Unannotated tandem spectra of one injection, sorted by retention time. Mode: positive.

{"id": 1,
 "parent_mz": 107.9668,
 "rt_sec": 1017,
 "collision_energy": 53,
 "peaks": [[54.4375, 74.8], [57.5434, 75.0], [64.5885, 77.7], [66.8824, 85.8], [72.8324, 86.4], [93.3042, 94.6], [95.1631, 100.0]]}

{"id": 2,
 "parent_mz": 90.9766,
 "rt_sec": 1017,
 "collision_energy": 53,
 "peaks": [[60.2253, 47.9], [73.0841, 100.0]]}

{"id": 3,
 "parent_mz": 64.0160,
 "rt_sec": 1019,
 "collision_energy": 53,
 "peaks": [[51.9207, 36.5], [58.5813, 40.2], [64.0185, 100.0]]}

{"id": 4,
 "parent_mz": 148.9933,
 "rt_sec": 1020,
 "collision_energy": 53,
 "peaks": [[53.9155, 76.5], [60.0864, 86.9], [89.9496, 100.0], [110.0327, 98.3]]}

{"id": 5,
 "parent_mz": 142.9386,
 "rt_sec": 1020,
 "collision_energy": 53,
 "peaks": [[61.0286, 100.0], [83.9260, 63.2], [93.8682, 70.7], [102.0918, 68.1]]}

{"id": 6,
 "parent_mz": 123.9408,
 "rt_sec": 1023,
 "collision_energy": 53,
 "peaks": [[65.0373, 60.6], [91.9996, 71.1], [92.0047, 100.0]]}

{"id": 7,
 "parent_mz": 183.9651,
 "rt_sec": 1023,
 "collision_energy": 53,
 "peaks": [[69.9129, 66.3], [92.0011, 100.0], [96.1014, 70.8], [98.9841, 88.0], [175.9951, 72.6], [181.9135, 84.1]]}

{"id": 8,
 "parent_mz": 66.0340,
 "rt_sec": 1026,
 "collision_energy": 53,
 "peaks": [[53.3114, 3.3], [66.0340, 100.0]]}

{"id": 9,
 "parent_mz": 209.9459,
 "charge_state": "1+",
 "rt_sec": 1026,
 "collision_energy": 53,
 "peaks": [[54.2008, 91.8], [56.4463, 100.0]]}

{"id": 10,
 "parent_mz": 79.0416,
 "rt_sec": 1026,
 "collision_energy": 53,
 "peaks": [[50.1887, 6.1], [52.0186, 100.0], [54.3515, 7.8], [63.9980, 33.7], [64.5195, 5.8], [66.0336, 8.8]]}

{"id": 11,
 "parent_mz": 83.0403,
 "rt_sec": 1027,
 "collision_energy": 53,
 "peaks": [[62.6804, 100.0], [71.4106, 97.5]]}

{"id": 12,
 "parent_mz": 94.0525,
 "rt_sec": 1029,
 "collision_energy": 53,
 "peaks": [[52.0187, 100.0], [64.9267, 45.0], [92.0042, 79.6]]}

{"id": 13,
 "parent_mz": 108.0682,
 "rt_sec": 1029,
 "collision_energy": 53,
 "peaks": [[51.7299, 81.8], [63.8594, 79.5], [65.2369, 83.6], [65.2869, 85.9], [66.3587, 87.0], [79.0822, 100.0]]}

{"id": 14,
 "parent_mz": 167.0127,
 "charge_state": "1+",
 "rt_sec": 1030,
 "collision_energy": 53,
 "peaks": [[56.3014, 70.9], [56.3041, 70.4], [67.3078, 70.3], [92.0018, 97.0], [103.2868, 78.8], [108.1826, 100.0], [109.6635, 77.5], [121.9655, 88.2], [138.2063, 83.8], [163.5083, 78.0]]}

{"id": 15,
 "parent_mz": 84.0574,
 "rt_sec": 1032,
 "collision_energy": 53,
 "peaks": [[56.0498, 87.9], [60.0099, 50.8], [84.0557, 100.0]]}

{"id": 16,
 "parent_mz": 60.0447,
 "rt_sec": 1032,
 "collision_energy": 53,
 "peaks": [[60.0448, 6.4], [60.0560, 0.9], [60.0811, 100.0]]}

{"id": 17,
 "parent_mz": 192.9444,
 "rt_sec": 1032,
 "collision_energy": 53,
 "peaks": [[62.4917, 70.8], [77.5087, 89.0], [92.0040, 100.0], [94.9386, 80.0], [127.8177, 87.1]]}

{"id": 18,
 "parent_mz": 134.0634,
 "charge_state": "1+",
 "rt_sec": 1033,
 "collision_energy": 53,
 "peaks": [[59.9905, 32.4], [88.0217, 22.3], [100.9725, 23.7], [103.0365, 23.5], [134.0635, 100.0]]}

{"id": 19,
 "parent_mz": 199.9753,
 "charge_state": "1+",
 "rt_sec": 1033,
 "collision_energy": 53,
 "peaks": [[52.1247, 59.0], [52.7743, 65.1], [92.0014, 100.0], [104.8674, 80.4]]}

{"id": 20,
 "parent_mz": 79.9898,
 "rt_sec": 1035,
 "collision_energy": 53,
 "peaks": [[53.0219, 93.3], [56.2913, 90.5], [62.8806, 85.2], [66.8419, 88.8], [71.5638, 87.6], [71.6113, 100.0], [78.0167, 92.8]]}

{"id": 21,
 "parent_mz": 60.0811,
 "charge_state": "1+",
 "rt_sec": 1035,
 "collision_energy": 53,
 "peaks": [[60.0448, 7.2], [60.0559, 1.0], [60.0811, 100.0]]}

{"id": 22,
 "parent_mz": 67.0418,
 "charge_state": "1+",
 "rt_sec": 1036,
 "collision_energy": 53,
 "peaks": [[53.7982, 91.4], [54.6587, 97.9], [61.6810, 100.0]]}

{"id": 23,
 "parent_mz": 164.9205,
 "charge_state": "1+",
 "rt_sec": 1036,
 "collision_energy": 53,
 "peaks": [[50.5488, 75.7], [52.8802, 76.8], [53.9622, 88.9], [54.9216, 80.9], [59.4518, 86.1], [63.7619, 86.9], [74.1506, 99.4], [112.0261, 100.0], [116.2833, 92.7], [123.2542, 90.9]]}

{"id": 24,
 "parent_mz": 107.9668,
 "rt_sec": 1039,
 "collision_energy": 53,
 "peaks": [[51.7158, 73.4], [66.0674, 87.6], [76.2320, 100.0], [90.3685, 79.0], [104.7916, 84.4]]}

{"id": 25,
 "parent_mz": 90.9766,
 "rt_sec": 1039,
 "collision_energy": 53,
 "peaks": [[50.0155, 50.7], [51.2162, 54.8], [63.4769, 50.4], [72.6817, 55.2], [73.0845, 100.0], [86.3111, 71.3]]}

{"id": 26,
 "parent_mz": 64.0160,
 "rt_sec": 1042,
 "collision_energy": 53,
 "peaks": [[51.6299, 48.5], [62.0366, 38.6], [64.0184, 100.0]]}

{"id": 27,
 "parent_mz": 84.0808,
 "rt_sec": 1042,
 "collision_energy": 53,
 "peaks": [[56.0498, 20.9], [84.0810, 100.0]]}

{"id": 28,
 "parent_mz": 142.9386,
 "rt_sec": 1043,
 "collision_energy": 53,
 "peaks": [[57.6758, 93.1], [67.6565, 96.3], [72.4020, 93.9], [72.8994, 79.6], [81.0196, 95.9], [93.8984, 84.4], [109.3662, 100.0]]}

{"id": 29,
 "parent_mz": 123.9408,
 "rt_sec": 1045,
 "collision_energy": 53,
 "peaks": [[83.0602, 70.9], [92.0019, 100.0]]}

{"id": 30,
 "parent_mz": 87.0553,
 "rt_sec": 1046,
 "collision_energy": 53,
 "peaks": [[57.9022, 8.8], [82.0376, 8.0], [87.0554, 100.0]]}

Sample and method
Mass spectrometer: Thermo Q Exactive Orbitrap
Run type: blank
Dataset: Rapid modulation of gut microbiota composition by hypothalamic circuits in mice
